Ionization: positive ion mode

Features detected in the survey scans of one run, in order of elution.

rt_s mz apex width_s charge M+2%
45 130.089 3.9e1 2 - -
47 764.677 4.9e1 2 - -
47 1126.450 6.3e1 2 - -
47 1033.524 4.1e1 3 - -
48 1260.399 3.8e1 2 - -
50 348.785 5.9e1 3 - -
50 332.823 3.4e1 5 - -
51 131.056 5.8e1 4 - -
51 176.894 2.9e1 3 - -
52 388.904 2.5e1 3 - -
52 300.061 2.0e1 3 - -
52 203.056 6.2e1 3 - -
52 690.795 1.1e1 3 - -
54 249.042 6.2e1 3 - -
55 652.240 4.9e1 2 - -
55 708.218 3.8e1 4 - -
55 129.058 2.7e1 4 - -
56 666.184 6.4e1 3 - -
56 696.226 5.6e1 2 - -
56 441.116 5.6e1 3 - -
56 651.252 2.8e1 3 - -
56 189.045 2.5e1 4 - -
56 381.552 5.7e1 3 - -
56 136.063 5.3e1 3 - -
56 448.172 5.1e1 3 - -
56 337.091 5.0e1 3 - -
56 115.042 3.3e1 7 - -
56 381.641 2.9e1 2 - -
56 106.053 1.7e1 4 - -
57 396.038 6.4e1 5 - -
57 264.024 5.1e1 10 - -
57 775.152 4.1e1 3 - -
57 836.149 3.6e1 4 - -
57 1544.397 3.1e1 4 - -
57 499.122 4.1e1 6 - -
57 837.145 4.0e1 4 - -
58 553.060 4.5e1 5 - -
58 843.176 2.4e1 4 - -
59 227.018 4.9e1 4 - -
59 169.013 5.3e1 4 - -
